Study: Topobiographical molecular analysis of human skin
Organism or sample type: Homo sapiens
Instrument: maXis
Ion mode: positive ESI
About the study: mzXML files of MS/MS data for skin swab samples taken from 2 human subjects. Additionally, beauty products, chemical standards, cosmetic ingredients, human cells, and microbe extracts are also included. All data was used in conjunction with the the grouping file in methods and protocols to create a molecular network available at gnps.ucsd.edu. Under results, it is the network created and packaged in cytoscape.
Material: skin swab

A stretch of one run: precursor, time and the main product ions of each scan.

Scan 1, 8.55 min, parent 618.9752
117.0910 42
157.1225 100
158.1250 27
175.1317 25
215.1657 66
233.1739 50
235.1607 22
261.7048 39
262.2028 21
269.7179 19
273.2022 19
290.7249 34
291.2237 29
617.4678 26

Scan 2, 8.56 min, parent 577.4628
115.1111 14
117.0906 13
173.1535 23
231.1958 10
233.1744 12
269.7193 12
298.7395 15
327.7607 9
356.7802 6
568.9338 100
569.4355 53
569.9370 28
571.4100 21
571.9108 13

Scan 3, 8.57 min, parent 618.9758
115.0758 39
117.0896 22
157.1219 100
173.1538 20
175.1313 42
214.1514 20
215.1636 65
233.1763 59
261.7047 34
273.2033 21
291.2182 26
293.2024 29
582.4000 25
617.4534 28

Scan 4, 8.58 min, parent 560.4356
115.1113 34
117.0908 38
173.1532 100
174.1557 15
175.1325 49
231.1953 32
233.1744 47
234.1783 7
291.2162 26
349.2578 18
407.2995 12
465.3384 8
557.4385 22
558.4428 13

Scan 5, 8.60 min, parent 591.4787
115.1111 29
173.1537 30
174.1546 20
190.9991 21
209.0255 20
231.1963 27
249.0671 22
579.3958 23
582.9497 37
587.9073 27
588.3939 67
588.8873 100
589.3806 69
589.8823 45

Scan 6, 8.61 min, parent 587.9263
115.1127 34
190.9982 33
191.0223 40
231.1925 32
233.1685 36
247.0470 38
249.0613 51
289.0968 48
463.3669 51
579.3985 75
579.9011 100
580.3972 31
583.4561 55
584.4063 33

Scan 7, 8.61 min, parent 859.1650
115.1115 46
117.0911 26
173.1526 100
175.1321 17
231.1951 61
233.1750 20
269.7207 15
289.2367 34
298.7391 25
347.2740 25
356.7827 18
385.8022 17
405.3177 19
851.6364 13

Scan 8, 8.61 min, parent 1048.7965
117.0886 39
173.1527 100
232.1991 39
249.2138 39
283.1846 41
289.2422 39
633.3048 37
872.6267 34
928.6639 36
1007.7135 69
1008.7280 41
1044.7572 34
1046.7329 34
1047.2109 37

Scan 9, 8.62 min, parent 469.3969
131.0863 39
217.1594 79
241.2190 41
253.2124 36
304.2901 34
375.3456 100
376.3526 26
399.0407 41
425.3345 31
452.3994 31

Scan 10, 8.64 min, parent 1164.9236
115.0708 22
115.1128 37
117.1165 24
118.0932 25
173.1527 58
233.1746 23
405.3164 20
521.3940 22
742.3681 20
1150.8455 23
1159.7990 73
1160.7937 100
1161.8007 64
1162.7993 22

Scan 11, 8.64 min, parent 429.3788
109.1061 10
114.0621 7
119.0826 8
165.0799 7
172.1193 10
175.1089 7
197.1336 8
213.1828 8
410.4478 8
415.2510 8
426.3629 9
427.2885 7
427.3564 7
429.3730 100

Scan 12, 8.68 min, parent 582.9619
115.1114 9
173.1528 15
185.1325 4
214.1540 8
231.1941 6
243.1755 7
272.1951 7
571.4091 11
571.9121 16
572.4147 9
579.9245 89
580.4265 100
580.9283 51
581.4299 14

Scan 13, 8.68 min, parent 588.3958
173.1537 100
174.1542 39
191.0210 47
247.0473 38
305.0869 46
307.1029 56
423.1888 76
481.2305 62
483.2339 42
539.2652 46
579.3990 70
579.8989 66
582.9503 56
586.8820 79

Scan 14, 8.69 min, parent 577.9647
115.1114 22
117.0899 12
173.1530 44
231.1949 15
233.1740 10
269.7186 15
298.7397 11
327.7612 8
568.9339 100
569.4347 71
569.9361 24
570.4368 9
571.4103 28
571.9116 16

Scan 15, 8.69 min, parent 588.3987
115.1138 35
173.1530 95
191.0240 41
209.0320 42
249.0571 92
251.0592 80
289.2340 36
305.0881 62
307.0981 55
579.3944 100
579.9018 50
580.3956 75
582.9467 90
586.8898 52

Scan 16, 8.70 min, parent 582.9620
115.1114 6
173.1530 11
214.1551 9
231.1952 4
272.1953 6
301.2170 5
571.4105 12
571.9108 14
572.4137 6
579.9245 75
580.4267 100
580.9276 41
581.4291 15

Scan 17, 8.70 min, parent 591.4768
115.1111 22
173.1516 22
231.1949 15
233.1752 19
247.0459 25
579.9000 23
580.3893 17
582.9506 29
583.4507 16
587.9156 29
588.3799 68
588.8828 73
589.3807 100
589.8792 47

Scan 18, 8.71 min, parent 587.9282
115.1123 36
117.0901 26
173.1541 92
247.0475 36
249.0623 50
251.1637 22
289.0971 25
365.1428 26
423.1863 23
481.2208 26
579.3941 100
579.9009 38
580.3958 25
584.9091 23

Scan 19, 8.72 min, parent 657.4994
117.0915 27
263.2349 23
265.2539 27
337.2706 63
338.2761 32
339.2896 88
340.2905 22
601.5194 100
602.5195 45
619.5283 62
620.5332 41
637.5379 30
655.5474 59
657.4904 33

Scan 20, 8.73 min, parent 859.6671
115.1113 63
117.0905 30
173.1524 100
174.1560 19
175.1319 20
231.1944 70
233.1751 43
243.1753 13
269.7202 34
289.2368 33
298.7404 23
347.2804 16
356.7828 22
405.3176 15

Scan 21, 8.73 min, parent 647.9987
117.0903 32
157.1220 100
175.1319 26
206.1387 19
215.1637 33
233.1753 59
234.1766 18
262.2036 39
264.1879 21
291.2209 18
291.7269 19
293.2065 17
377.7881 19
465.3373 18

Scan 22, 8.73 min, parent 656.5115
157.1226 55
337.2718 100
339.2911 71
355.2863 53
601.5182 44
603.5276 30
617.5112 68
618.5179 39
619.5266 37
635.5277 32
636.5328 27
637.5427 34
647.9773 48
648.4810 31

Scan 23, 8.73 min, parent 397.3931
101.0579 42
105.0690 54
129.0547 69
145.1020 57
147.1154 54
161.1313 42
165.1616 47
173.1275 47
203.1750 58
215.1781 50
229.1958 42
243.2126 100
261.2555 51
275.2731 57

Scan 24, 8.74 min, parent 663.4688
251.0457 38
307.1116 17
327.0770 90
328.0786 30
383.1397 96
384.1435 22
439.2006 70
495.2625 21
607.3897 46
608.3923 32
609.3962 16
660.4833 16
661.4500 100
661.9475 60

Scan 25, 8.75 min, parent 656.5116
117.0914 62
157.1216 73
233.1753 34
337.2703 89
339.2892 59
355.2767 58
601.5175 72
602.5219 37
617.5150 63
620.5295 41
635.5237 38
647.9802 100
648.4877 67
648.9784 35

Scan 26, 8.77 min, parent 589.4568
115.1112 31
117.0913 29
159.1393 13
173.1532 100
174.1544 12
175.1316 33
231.1952 30
232.1967 16
233.1745 57
291.2163 33
349.2556 25
407.3003 16
579.3997 15
587.9121 23

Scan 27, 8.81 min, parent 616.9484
115.1110 90
117.0919 82
173.1537 67
175.1325 38
231.1946 68
233.1734 37
269.7198 52
608.4210 100
608.9289 83
609.4150 50
611.9715 97
612.4624 45
613.4327 82
613.9265 46

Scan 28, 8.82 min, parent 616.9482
115.1111 38
117.0913 28
173.1529 100
231.1937 35
271.1307 31
305.0897 31
608.4200 78
608.9193 74
609.4227 32
609.9178 27
611.9690 35
612.4692 33
612.9258 30
613.4307 32

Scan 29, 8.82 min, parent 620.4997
115.1112 34
117.0903 16
173.1535 33
174.1590 23
231.1950 25
249.0631 21
307.1040 23
309.0996 17
611.9697 34
616.9297 75
617.4280 100
617.9278 87
618.4012 62
618.9070 61

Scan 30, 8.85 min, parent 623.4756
115.1110 14
173.1535 10
231.1920 7
233.1796 9
597.9543 16
611.9672 12
612.4682 11
612.9695 7
619.9128 18
620.4078 14
620.4830 100
620.9170 10
620.9862 99
621.4878 51

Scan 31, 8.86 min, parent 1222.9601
235.1135 28
592.5602 26
1217.8550 47
1218.8395 100
1219.8383 58
1220.4816 36
1220.8407 76

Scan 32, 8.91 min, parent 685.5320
118.0974 36
157.1241 67
173.1550 60
215.1641 40
233.1712 51
291.7292 36
319.7480 40
328.0922 43
342.9237 37
611.9352 42
677.0045 94
677.5034 57
678.0026 100
683.4728 57

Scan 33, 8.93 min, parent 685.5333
99.0809 33
117.0912 44
157.1225 100
175.1303 46
215.1630 65
233.1770 55
371.2383 39
611.4203 39
611.9227 42
677.0009 69
677.5058 92
678.0017 61
682.9835 36
683.4848 33

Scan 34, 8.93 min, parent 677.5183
101.0934 15
115.0753 18
157.1220 100
184.0728 31
215.1634 32
233.1726 15
262.2055 29
273.2044 30
290.7184 30
291.2187 18
299.7295 14
319.7455 20
611.4274 30
611.9276 27

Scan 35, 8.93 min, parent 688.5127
157.1212 10
215.1633 8
611.4241 7
677.0020 8
677.5013 6
679.4849 5
685.5133 100
686.0179 65
686.5153 35

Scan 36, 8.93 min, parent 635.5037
115.0729 20
115.1102 39
117.0909 15
173.1549 31
231.1933 30
269.7197 16
327.7592 15
339.2894 20
414.8278 15
597.9539 22
598.4578 16
626.9764 100
627.4739 38
629.9622 17

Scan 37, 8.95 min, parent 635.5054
115.1113 49
117.0901 27
173.1526 47
175.1325 12
231.1932 22
233.1768 19
289.2364 19
414.8266 13
597.9577 16
626.9770 100
627.4777 50
627.9807 28
629.4545 33
629.9531 16

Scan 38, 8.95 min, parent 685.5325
99.0802 18
117.0906 21
157.1214 100
173.1511 17
175.1345 32
215.1628 27
233.1775 18
298.7395 19
611.4252 19
677.0023 61
677.5100 35
678.0065 22
682.9772 18
683.4874 19

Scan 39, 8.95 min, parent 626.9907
115.1111 32
173.1530 100
231.1941 59
233.1728 31
269.7194 39
298.7398 37
301.2150 24
327.7614 34
597.9524 30
623.4651 39
623.9659 34
624.7932 45
625.1302 29
625.4615 34

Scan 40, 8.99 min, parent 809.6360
115.0752 27
115.1110 71
117.0912 57
173.1527 100
174.1560 23
175.1327 36
231.1954 60
233.1739 50
269.7177 18
291.2163 22
389.2476 18
786.0521 15
801.1036 14
801.6001 18

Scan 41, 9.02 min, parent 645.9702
115.1115 71
173.1525 73
175.1338 22
231.1943 28
307.1043 25
626.9737 20
637.4388 42
637.9485 26
641.4928 30
641.9478 33
642.4481 100
642.9462 30
642.9852 28
643.5020 30

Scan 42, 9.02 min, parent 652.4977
115.1115 7
117.0918 5
173.1550 11
174.1557 5
289.2384 6
626.9756 6
627.4769 5
640.9870 10
641.4968 6
648.9344 20
649.4375 10
649.5058 100
650.0073 84
650.5089 34

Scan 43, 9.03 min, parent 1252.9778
115.1108 65
117.0932 29
173.1522 100
174.1591 29
175.1297 23
231.1976 60
289.2346 23
347.2715 20
464.3781 17
637.4444 29
637.9525 20
638.4288 20
1235.9084 20
1236.9276 20

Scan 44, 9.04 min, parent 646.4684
115.1117 54
117.0919 76
173.1536 63
271.1308 30
349.2558 37
463.2135 29
597.3057 27
637.4397 71
637.9409 67
638.4421 63
640.9908 100
641.4924 36
641.9957 41
642.9492 34

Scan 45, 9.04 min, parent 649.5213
115.1115 15
117.0896 10
173.1530 18
231.1959 18
249.0616 11
637.4361 11
637.9440 11
640.9885 12
641.4947 15
645.9545 100
646.4527 91
646.9509 33
647.4324 35
647.9249 16

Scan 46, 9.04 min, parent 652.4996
115.1108 6
173.1539 10
175.1317 6
626.9720 8
640.9933 5
641.9963 4
648.4327 6
648.9384 18
649.4325 9
649.5069 94
649.9487 5
650.0077 100
650.4395 5
650.5102 42

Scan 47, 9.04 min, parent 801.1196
115.1122 41
117.0899 44
173.1539 100
175.1319 37
191.1660 23
231.1947 71
233.1721 23
289.2372 46
291.2127 31
327.7634 35
330.7358 22
347.2792 37
356.7802 36
414.8261 23

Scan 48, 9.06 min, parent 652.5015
115.1118 4
173.1525 11
231.1943 5
626.9789 13
627.4746 4
640.9900 5
641.4927 6
648.9333 13
649.4338 12
649.5051 100
649.9371 6
650.0075 84
650.4365 5
650.5082 45

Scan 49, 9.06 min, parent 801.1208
115.1108 47
117.0928 24
118.0940 14
173.1531 100
175.1333 18
231.1953 61
233.1757 25
269.7186 23
298.7342 20
327.7656 19
347.2727 14
385.7998 15
405.3201 16
482.3674 14

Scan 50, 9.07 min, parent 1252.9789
99.0825 14
115.1112 64
117.0909 34
173.1538 100
231.1944 25
289.2425 21
347.2833 14
365.2937 15
405.3223 13
637.4331 18
637.9464 15
638.4610 18
1235.9073 15
1237.9178 15

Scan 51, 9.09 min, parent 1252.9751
97.0996 14
115.0730 16
115.1117 100
117.0887 26
159.1364 17
173.1535 69
174.1553 21
231.1947 30
289.2378 20
347.2680 21
638.4420 16
1235.8945 28
1240.3315 17
1241.5948 16

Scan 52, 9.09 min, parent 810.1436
115.0736 20
115.1116 45
117.0902 57
157.1214 14
173.1535 100
175.1328 29
231.1944 41
232.1964 23
233.1744 31
255.1528 14
289.2375 15
349.2606 15
369.2621 15
801.0985 25

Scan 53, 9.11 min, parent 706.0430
117.0940 11
157.1208 45
175.1308 16
184.0724 100
185.0818 11
214.1535 12
215.1606 14
233.1774 11
273.2090 12
331.2401 15
340.2562 12
349.2558 20
596.4234 11
640.9438 25

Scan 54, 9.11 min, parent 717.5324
117.0939 15
157.1231 12
175.1308 13
215.1682 14
233.1708 23
320.2460 14
349.2632 13
407.2933 17
640.4338 17
706.0215 11
708.5013 12
714.5367 100
715.0375 93
715.5383 58

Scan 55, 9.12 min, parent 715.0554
99.0816 20
117.0902 52
157.1214 100
159.1358 20
233.1741 32
465.3547 28
482.3779 21
637.9731 31
641.4544 22
677.9277 21
691.4149 31
706.0232 34
707.0288 29
708.4957 25

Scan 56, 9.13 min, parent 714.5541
117.0923 59
157.1221 100
175.1300 42
215.1627 84
233.1717 58
637.9839 47
640.4410 99
640.9474 44
641.4587 52
655.9644 46
706.0188 91
706.5270 64
711.5062 57
712.0112 51

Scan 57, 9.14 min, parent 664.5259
115.1105 40
117.0904 49
173.1528 77
175.1322 76
231.1941 60
269.7184 62
330.2390 36
371.2353 31
626.9760 70
627.4874 41
656.0009 54
656.5003 100
657.0049 50
662.4625 48

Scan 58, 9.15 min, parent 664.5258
115.1114 69
117.0915 46
173.1539 76
175.1328 23
231.1973 24
233.1743 32
269.7160 21
626.9783 20
627.4819 25
656.0001 100
656.5005 47
656.9982 27
658.4795 31
658.9685 21

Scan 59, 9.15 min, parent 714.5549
99.0805 28
117.0902 48
157.1224 100
158.1241 24
175.1349 30
233.1758 40
538.5161 27
556.5331 39
640.4463 49
640.9461 72
706.0284 34
706.5251 43
710.8932 23
712.0040 22

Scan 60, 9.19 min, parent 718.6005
157.1210 5
175.1325 5
254.2832 7
266.2831 21
267.2862 6
284.2931 15
538.5174 18
539.5258 6
556.5298 100
557.5330 30
558.5342 7
717.0109 7

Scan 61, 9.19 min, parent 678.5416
115.1108 16
173.1520 36
175.1313 10
231.1929 9
656.4907 10
657.0041 9
667.4677 10
670.0145 10
674.9731 100
675.4715 90
675.9757 65
676.4763 42
676.6640 12
676.9749 19

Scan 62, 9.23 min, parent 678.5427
115.1110 19
117.0910 17
173.1527 22
174.1558 7
231.1955 10
655.9885 10
667.4648 8
670.0098 10
671.0118 6
674.9743 96
675.4761 100
675.9755 54
676.4775 36
676.9543 21

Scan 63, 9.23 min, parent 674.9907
115.1110 20
117.0905 32
173.1534 37
231.1931 16
233.1709 17
656.5042 11
666.4609 24
666.9661 15
670.0180 22
670.4869 11
670.9689 100
671.4711 71
671.9736 17
672.0201 13

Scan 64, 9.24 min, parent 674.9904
115.1101 48
117.0917 26
173.1535 73
233.1743 19
280.1861 17
666.4573 42
666.9639 35
670.0112 18
670.5184 23
670.9706 98
671.4730 100
671.9727 31
672.0175 20
672.5142 17

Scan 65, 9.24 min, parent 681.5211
115.1120 6
117.0909 5
173.1531 8
231.1952 7
655.9928 7
670.0135 9
670.5121 5
677.4514 7
677.9501 24
678.4537 17
678.5256 88
678.9472 10
679.0272 100
679.5289 54

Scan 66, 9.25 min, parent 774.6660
115.1134 12
117.0906 16
254.2830 9
266.2825 23
284.2928 28
285.2958 9
310.3194 9
349.2445 9
360.9519 9
594.5781 15
595.5784 9
612.5898 100
613.5929 29
614.6004 14

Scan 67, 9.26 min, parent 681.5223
115.1121 8
117.0900 5
173.1552 5
231.1961 5
655.9991 10
670.5119 8
677.4446 7
677.9550 14
678.4530 15
678.5260 100
678.9691 10
679.0273 83
679.4545 6
679.5287 35

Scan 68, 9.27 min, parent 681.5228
115.1098 6
117.0899 5
173.1524 10
655.9946 4
670.0076 7
677.4489 6
677.9567 12
678.4531 13
678.5270 100
678.9576 9
679.0297 99
679.5294 57

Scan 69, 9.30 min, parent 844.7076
231.1916 12
232.1872 9
252.2625 14
254.2777 17
264.2683 38
265.2606 8
282.2798 34
283.2872 12
300.2914 15
664.6239 20
682.6336 100
683.6392 61
684.6502 21
685.6412 11

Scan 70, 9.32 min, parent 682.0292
115.1118 34
159.1377 21
173.1535 100
175.1312 26
214.1586 24
231.1955 60
289.2357 25
677.9550 25
678.4597 62
678.5229 88
678.9561 32
679.0274 75
679.5292 43
680.0228 22

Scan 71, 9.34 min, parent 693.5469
115.0749 43
115.1109 56
117.0901 43
173.1542 98
231.1928 45
463.3641 38
655.9913 100
656.4896 40
658.4718 73
685.0175 65
685.5162 71
686.0198 42
687.4980 38
690.4849 45

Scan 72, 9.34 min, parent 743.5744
157.1212 84
173.1555 58
233.1768 47
564.5360 69
565.5270 99
582.5434 48
603.5199 36
665.5189 44
667.0007 34
669.4616 40
669.9739 100
735.0376 53
741.0217 38
741.5491 37

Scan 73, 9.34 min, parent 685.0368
115.1114 23
117.0917 14
173.1546 22
231.1969 17
233.1752 24
243.1786 11
655.9995 27
656.4899 17
658.4778 14
658.9563 9
681.0037 32
681.5037 100
682.0048 75
682.5057 15

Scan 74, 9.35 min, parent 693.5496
115.1108 58
117.0903 55
173.1527 100
174.1592 18
175.1320 25
231.1933 23
233.1731 35
291.2185 18
655.9902 16
656.4994 15
656.9846 15
685.0172 39
685.5141 23
686.0143 20

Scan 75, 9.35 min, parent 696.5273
115.1116 7
117.0906 10
173.1533 11
231.1957 5
685.0128 5
685.5179 9
693.5309 100
694.0314 99
694.5340 40

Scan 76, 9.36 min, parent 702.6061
254.2830 10
256.2621 14
257.2645 8
266.2822 14
284.2936 17
285.2924 10
522.5255 17
523.5255 13
540.5358 100
541.5361 40
669.4650 22
669.9664 18
698.9878 13
699.9803 17

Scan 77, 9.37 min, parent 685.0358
115.1113 38
117.0912 27
173.1533 100
231.1951 59
233.1742 36
269.7197 29
270.2218 22
289.2373 27
298.7397 29
299.2428 24
327.7615 22
656.4996 26
681.5073 47
682.0054 45

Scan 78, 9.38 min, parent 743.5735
157.1238 65
282.2769 38
566.5510 71
567.5589 50
584.5612 100
585.5657 47
603.5285 53
666.9902 37
669.4644 53
670.4755 42
698.4802 40
740.9597 36
741.0244 41
741.5328 37

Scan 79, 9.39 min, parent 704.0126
115.1110 73
117.0902 100
173.1541 54
184.0750 60
522.5277 62
540.5267 55
669.4708 78
669.9698 73
670.4689 75
699.9962 86
700.4919 100
700.8703 58
701.5356 60
702.1907 63

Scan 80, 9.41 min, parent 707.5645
115.1141 7
116.1162 9
117.0895 12
173.1531 16
307.2624 6
670.4737 9
699.0317 8
703.9966 72
704.4970 100
704.5988 7
704.9984 56
705.5024 26
705.5993 9
705.9969 12

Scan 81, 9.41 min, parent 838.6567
115.1128 53
117.0909 100
173.1531 98
175.1342 75
176.1353 45
231.1939 35
233.1759 39
291.2146 29
737.4951 35
814.5674 38
830.9340 34
832.6083 31
836.6390 64
836.9616 76

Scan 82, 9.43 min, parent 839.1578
115.1116 54
117.0919 48
173.1530 100
175.1330 34
231.1919 54
232.2108 25
233.1719 32
291.2174 44
698.4860 42
830.6135 19
836.6059 21
836.9531 34
837.2922 46
837.6235 36

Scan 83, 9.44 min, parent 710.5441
115.1117 4
173.1538 4
685.5137 4
699.5299 5
706.4722 7
706.9736 22
707.4763 18
707.5471 100
707.9736 4
708.0481 80
708.5496 32

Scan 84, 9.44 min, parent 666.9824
115.1111 10
117.0905 7
173.1526 18
231.1950 8
233.1737 6
301.2153 4
655.9960 36
656.4969 22
656.9977 12
658.4755 12
658.9739 6
664.5096 93
665.0099 80
666.9881 100

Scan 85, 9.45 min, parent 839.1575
115.0771 26
115.1127 60
117.0903 64
157.1240 18
173.1502 100
174.1570 29
231.1955 37
233.1736 32
273.1904 17
311.2200 18
427.2882 22
712.5494 17
728.4523 18
836.6157 18

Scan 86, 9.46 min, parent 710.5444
117.0905 4
173.1533 9
685.0142 5
699.0303 4
706.4727 8
706.9749 17
707.4732 21
707.5481 94
707.9777 7
708.0485 100
708.5481 50

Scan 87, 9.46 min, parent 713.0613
115.1094 6
173.1522 5
685.0190 16
685.5161 14
686.0231 9
688.0054 6
688.4940 4
705.5298 4
709.0563 6
709.5546 10
710.0244 95
710.5256 100
711.0280 54
711.5320 20

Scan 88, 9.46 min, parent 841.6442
115.1118 10
117.0898 11
173.1546 19
231.1941 8
233.1790 6
289.2347 5
327.7646 5
664.6241 5
682.6340 6
795.5394 6
838.6364 52
838.9326 7
839.1389 100
839.6351 40

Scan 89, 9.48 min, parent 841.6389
115.0727 14
115.1103 12
173.1533 19
174.1605 8
231.1930 10
233.1752 11
269.7203 11
298.7454 9
664.6289 8
838.6351 85
839.1381 100
839.6371 50
839.9565 8
840.1366 16

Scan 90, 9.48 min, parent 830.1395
115.1121 55
117.0888 100
173.1273 38
173.1562 84
174.1587 59
231.1969 55
233.1709 38
291.2159 47
298.7350 55
336.7696 64
356.7742 58
511.3861 58
648.6224 49
826.1204 53

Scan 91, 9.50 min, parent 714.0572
115.1102 10
117.0906 10
231.1944 12
356.7714 10
685.0167 27
685.5210 22
686.0348 15
687.5027 14
710.0217 47
710.5248 100
711.0278 65
711.5264 30
712.0311 12
714.0486 36
